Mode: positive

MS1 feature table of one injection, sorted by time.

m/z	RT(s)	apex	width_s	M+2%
145.934	5	3.6e1	4	-
143.958	7	3.3e1	6	-
186.960	22	4.7e1	7	-
186.956	24	3.3e1	3	-
117.936	25	4.0e1	22	-
130.009	31	3.2e1	18	-
186.958	33	4.2e1	11	-
158.004	36	7.2e1	24	-
145.934	36	3.9e1	9	-
135.947	36	3.3e1	10	-
186.956	38	3.9e1	4	-
118.944	39	3.2e1	30	-
117.938	40	3.7e1	9	-
145.930	40	3.1e1	4	-
112.113	40	5.4e1	5	-
129.140	42	6.2e1	4	-
415.879	43	7.1e1	3	-
296.944	43	6.7e1	3	-
149.955	43	6.4e1	4	-
130.021	43	5.5e1	3	-
222.909	43	5.2e1	3	-
527.897	43	4.8e1	3	-
298.944	43	3.8e1	4	-
458.854	43	1.2e2	3	-
414.885	43	1.1e2	4	-
400.907	43	1.1e2	4	-
412.924	43	1.0e2	4	-
383.932	43	1.0e2	3	-
313.921	43	8.3e1	4	-
269.950	43	7.4e1	3	-
123.043	43	7.4e1	3	-
411.924	43	7.3e1	3	-
100.026	43	6.9e1	4	-
386.923	43	5.8e1	3	-
344.876	43	5.8e1	3	-
133.000	43	5.6e1	4	-
110.314	43	5.1e1	3	-
105.005	43	5.0e1	4	-
900.796	43	5.0e1	3	-
512.887	43	5.0e1	3	-
255.941	43	4.9e1	4	-
770.841	43	4.7e1	4	-
330.905	43	4.6e1	3	-
560.850	43	4.4e1	3	-
574.837	43	4.3e1	4	-
514.884	43	4.2e1	4	-
460.854	43	4.2e1	3	-
786.820	43	4.2e1	3	-
230.892	43	3.5e1	4	-
152.037	43	3.3e1	4	-
610.882	43	3.0e1	2	-
671.843	44	1.1e2	3	-
385.920	44	8.6e1	3	-
284.926	44	7.4e1	3	-
110.267	44	6.9e1	3	-
270.947	44	6.9e1	4	-
265.933	44	5.6e1	3	-
688.821	44	5.5e1	3	-
238.887	44	5.4e1	3	-
224.904	44	3.7e1	4	-
115.991	44	3.3e1	3	-
768.838	44	3.1e1	3	-
682.819	44	3.1e1	4	-
674.832	44	5.3e1	4	-
116.989	44	3.4e1	3	-
442.797	47	1.2e2	2	-
965.536	47	1.0e2	3	-
274.875	47	9.8e1	3	-
963.541	47	8.7e1	4	-
210.888	48	7.8e1	2	-
1254.405	48	6.2e1	3	-
1202.412	49	6.9e1	3	-
1153.468	49	7.2e1	4	-
222.032	50	1.0e2	2	-
134.046	51	3.8e1	8	-
105.113	51	1.2e2	4	-
104.358	51	8.9e1	2	-
362.881	51	4.5e1	3	-
120.066	51	3.8e1	3	-
102.056	52	8.2e1	4	-
159.077	52	1.2e2	3	-
219.029	52	9.3e1	5	-
174.895	52	7.3e1	5	-
219.026	53	8.2e1	4	-
642.979	53	3.5e1	5	-
455.116	53	7.1e1	3	-
605.018	53	5.7e1	4	-
302.032	54	7.8e1	3	-
442.966	54	3.4e1	6	-
191.103	55	4.7e1	2	-
427.098	55	6.9e1	3	-
1202.241	55	4.3e1	2	-
261.035	56	1.2e2	3	-
476.161	56	1.1e2	3	-
1150.200	56	9.4e1	3	-
175.115	56	6.8e1	4	-
652.230	56	6.7e1	2	-
351.068	56	5.2e1	3	-
264.022	56	4.9e1	5	-
115.040	56	4.8e1	4	-
133.060	56	4.7e1	3	-
405.011	56	4.2e1	6	-
475.178	56	4.2e1	2	-
106.052	56	3.7e1	3	-
162.076	56	3.4e1	5	-
292.084	56	9.4e1	3	-
238.040	56	9.3e1	2	-
337.090	56	9.1e1	3	-
787.113	56	8.5e1	4	-
141.019	56	8.1e1	3	-
279.046	56	7.5e1	4	-
163.062	56	7.1e1	4	-
671.098	56	6.6e1	3	-
249.037	56	5.9e1	4	-
115.038	56	5.4e1	5	-
377.051	56	5.3e1	3	-
157.016	56	5.2e1	6	-
683.145	56	5.1e1	3	-
189.042	56	5.0e1	3	-
265.014	56	4.8e1	3	-
754.143	56	4.4e1	3	-
143.037	56	3.9e1	4	-
1013.229	56	3.6e1	2	-
495.015	57	4.8e1	11	-
247.048	57	3.8e1	4	-
702.090	57	3.4e1	3	-
575.065	58	4.8e1	2	-
892.975	58	4.5e1	4	-
574.084	58	3.1e1	6	-
467.968	58	1.1e2	4	-
277.031	58	8.2e1	10	-
265.017	58	3.9e1	4	-
855.014	58	3.9e1	4	-
467.963	59	1.1e2	6	-
230.995	59	6.1e1	4	-
189.040	59	3.1e1	14	-
118.087	60	1.0e2	6	-
460.205	60	3.2e1	3	-
230.993	60	5.3e1	10	-
650.015	61	3.3e1	5	-
435.957	62	3.3e1	7	-
577.996	62	3.1e1	5	-
650.023	63	3.9e1	8	-
318.041	64	5.4e1	7	-
870.976	67	3.1e1	4	-
443.969	67	4.9e1	7	-
318.038	68	5.4e1	4	-
294.102	68	3.0e1	5	-
387.941	69	3.2e1	6	-
148.046	70	6.7e1	5	-
735.089	71	5.0e1	5	-
162.024	72	3.5e1	8	-
620.016	72	4.6e1	5	-
294.103	73	4.8e1	5	-
141.018	73	4.7e1	3	-
229.951	73	3.9e1	4	-
113.966	74	5.4e1	5	-
177.042	74	5.2e1	6	-
118.033	74	3.1e1	10	-
219.099	78	6.1e1	3	-
363.010	78	4.7e1	19	-
277.033	79	9.9e1	11	-
146.092	79	3.9e1	2	-
115.042	79	3.6e1	2	-
118.034	79	4.2e1	4	-
318.042	80	4.4e1	9	-
128.953	80	4.4e1	25	-
113.965	81	6.8e1	40	-
124.040	81	3.8e1	5	-
387.945	82	4.2e1	7	-
332.999	82	3.4e1	15	-
277.030	83	6.3e1	3	-
333.003	84	3.3e1	6	-
133.033	86	7.5e1	7	-
150.060	87	1.2e2	7	-
751.057	87	6.5e1	8	-
291.070	87	3.2e1	6	-
290.080	88	3.5e1	8	-
697.136	88	1.0e2	6	-
615.180	88	5.2e1	6	67
445.975	88	3.8e1	5	-
340.082	89	1.0e2	8	-
162.023	89	9.6e1	9	-
1140.111	89	6.5e1	4	-
308.521	89	6.1e1	4	-
752.063	89	4.4e1	4	-
1139.106	89	3.5e1	4	-
721.073	89	3.4e1	4	-
361.009	89	3.1e1	3	-
251.070	89	9.7e1	9	-
974.220	89	4.2e1	4	-
130.968	90	4.4e1	9	-
445.969	90	3.4e1	4	-
664.118	91	9.0e1	6	-
482.107	91	8.9e1	7	-
314.956	91	3.8e1	4	-
664.126	91	9.4e1	4	-
524.058	91	4.0e1	4	-
428.019	92	5.8e1	5	-
128.952	92	3.0e1	12	-
123.056	92	3.1e1	5	-
294.096	93	4.3e1	14	-
870.985	94	3.6e1	3	-
280.085	96	4.2e1	8	-
318.040	97	6.1e1	5	-
334.010	98	7.3e1	3	-
428.000	98	5.8e1	4	-
606.037	98	3.1e1	11	-
304.045	98	3.0e1	4	-
332.998	99	7.1e1	11	-
723.059	99	4.8e1	5	38
833.021	99	4.8e1	5	-
722.051	99	3.6e1	8	-
869.971	99	3.6e1	9	-
835.026	99	3.2e1	7	-
427.982	100	6.3e1	2	-
832.013	100	4.2e1	8	-
850.038	100	1.1e2	4	-
363.010	100	1.1e2	8	-
314.948	100	6.7e1	12	-
849.045	100	6.5e1	7	-
699.138	100	4.6e1	7	-
737.091	100	4.6e1	4	-
752.058	100	3.8e1	9	-
386.940	101	8.8e1	11	-
803.060	101	6.4e1	7	-
870.976	101	5.3e1	8	65
306.978	101	3.7e1	3	-
390.052	101	6.3e1	10	-
735.059	101	6.0e1	9	-
357.980	101	5.8e1	6	-
445.972	101	5.5e1	14	-
442.972	101	3.0e1	3	-
387.944	102	1.0e2	20	-
852.047	102	5.4e1	9	-
211.967	102	5.4e1	7	-
414.009	102	3.3e1	4	-
332.083	102	3.1e1	4	-
228.967	103	6.1e1	5	-
130.048	107	6.1e1	3	-
186.959	109	3.8e1	10	-
322.109	110	4.7e1	5	-
484.114	113	7.8e1	4	-
613.162	113	1.1e2	4	-
308.085	113	7.7e1	4	-
312.130	113	6.3e1	4	-
355.074	113	5.7e1	4	-
136.076	113	4.2e1	3	-
312.127	114	4.8e1	4	-
217.952	114	3.2e1	4	-
165.056	114	1.0e2	4	-
101.025	114	3.7e1	4	-
166.071	115	5.0e1	4	-
130.011	115	3.7e1	15	-
186.958	116	4.3e1	8	-
414.158	117	3.0e1	2	-
265.087	118	6.4e1	4	-
145.932	118	3.4e1	21	-
210.065	119	6.5e1	5	-
505.991	119	3.6e1	4	-
268.103	119	3.4e1	3	-
160.080	119	3.2e1	4	-
128.952	119	7.6e1	28	-
372.114	119	6.7e1	2	-
102.015	120	3.5e1	25	-
138.093	121	8.1e1	4	-
412.157	122	6.2e1	3	-
186.962	122	4.7e1	3	-
130.007	124	3.0e1	6	-
162.060	125	6.8e1	4	-
457.987	125	4.9e1	4	-
405.089	125	3.2e1	2	-
140.037	125	5.7e1	3	-
377.024	125	5.4e1	4	-
102.128	125	3.4e1	4	-
186.958	128	5.6e1	8	-
158.004	129	7.9e1	29	-
102.013	130	3.5e1	4	-
130.968	132	8.0e1	30	-
124.040	132	7.6e1	3	-
350.019	133	4.1e1	6	-
720.071	134	9.9e1	3	-
931.073	134	7.0e1	4	-
316.082	134	4.6e1	2	-
478.053	134	4.3e1	4	-
380.997	134	3.6e1	4	-
705.103	134	9.6e1	5	28
609.094	134	7.6e1	2	-
1093.128	134	7.5e1	4	-
376.056	134	7.2e1	3	-
851.101	134	4.9e1	5	-
1469.167	134	4.9e1	3	-
1224.160	134	4.8e1	3	-
479.059	134	4.7e1	4	-
671.150	134	3.9e1	4	-
1174.109	134	3.3e1	3	-
1517.186	134	3.1e1	4	-
591.034	134	3.0e1	3	-
332.053	135	1.2e2	6	-
960.252	135	1.1e2	3	-
1144.128	135	9.3e1	5	-
1120.177	135	6.9e1	2	-
1064.162	135	6.8e1	4	-
587.195	135	5.8e1	3	-
1413.252	135	5.7e1	3	-
145.052	135	5.5e1	4	-
764.141	135	4.6e1	3	-
1415.269	135	4.1e1	3	-
1547.124	135	3.8e1	3	-
1840.248	135	3.5e1	4	-
456.158	135	3.4e1	4	-
1548.158	135	3.4e1	2	-
962.246	135	3.4e1	2	-
1510.256	135	3.3e1	3	-
933.082	135	3.1e1	4	-
132.331	135	9.0e1	3	-
132.381	135	4.8e1	2	-
1519.149	135	3.0e1	4	-
590.031	136	1.2e2	4	-
692.104	136	5.9e1	4	-
429.979	137	6.7e1	6	-
458.960	137	3.7e1	3	-
431.973	137	3.2e1	4	-
539.124	139	1.2e2	4	-
178.127	141	6.9e1	2	-
386.132	142	9.1e1	4	-
224.077	142	1.0e2	3	-
146.061	142	9.1e1	4	-
174.096	142	7.4e1	3	-
130.968	142	7.1e1	8	-
192.066	146	9.6e1	3	-
381.065	146	8.7e1	3	-
197.050	146	5.1e1	3	-
163.041	146	5.0e1	5	-
508.155	146	3.2e1	4	-
397.026	146	9.5e1	2	-
396.018	146	8.3e1	3	-
117.038	146	7.1e1	4	-
367.067	146	5.7e1	4	-
125.024	147	5.9e1	3	-
322.109	147	5.4e1	4	-
138.055	148	6.9e1	3	-
359.005	148	3.9e1	3	-
143.036	148	3.0e1	3	-
111.020	148	4.0e1	21	-
247.131	149	5.5e1	3	-
186.958	150	5.7e1	20	-
130.011	150	3.4e1	7	-
158.004	151	8.8e1	20	-
109.032	151	3.3e1	4	-
311.077	152	8.3e1	2	-
127.040	152	7.9e1	2	-
599.162	152	3.3e1	3	-
327.047	152	5.9e1	4	-
241.055	154	9.4e1	3	-
167.091	154	1.2e2	3	-
121.086	154	7.7e1	3	-
131.050	154	4.7e1	4	-
141.960	158	1.0e2	63	-
128.953	158	7.8e1	32	-
342.114	158	3.0e1	3	-
158.082	159	1.1e2	4	-
358.087	159	4.8e1	5	-
385.120	159	3.2e1	3	-
162.057	160	6.3e1	2	-
228.049	165	3.0e1	3	-
102.017	166	4.8e1	7	-
154.990	167	3.2e1	8	-
793.103	169	6.3e1	2	-
1012.117	169	4.2e1	2	-
240.091	170	6.5e1	2	-
170.100	170	5.9e1	3	-
367.129	170	5.6e1	3	-
535.022	170	4.7e1	3	-
225.073	170	3.5e1	4	-
220.084	170	5.2e1	3	-
182.976	173	3.2e1	4	-
186.958	174	6.6e1	18	-
362.038	176	1.1e2	3	-
332.076	176	9.5e1	3	-
454.136	177	3.0e1	4	-
244.974	179	3.1e1	5	-
239.151	182	3.9e1	4	-
180.055	185	4.3e1	4	-
342.108	185	6.0e1	4	-
446.023	185	5.4e1	3	-
475.983	185	5.3e1	3	-
128.952	186	7.6e1	30	-
130.968	187	9.3e1	55	-
154.992	187	3.8e1	9	-
392.152	187	1.0e2	5	-
158.004	187	1.0e2	43	-
130.009	187	5.4e1	63	-
117.091	189	7.4e1	3	-
349.109	189	7.1e1	3	-
363.103	189	6.4e1	3	-
332.028	189	5.4e1	4	-
379.065	189	5.1e1	5	-
155.035	192	6.1e1	2	-
339.989	192	7.7e1	3	-
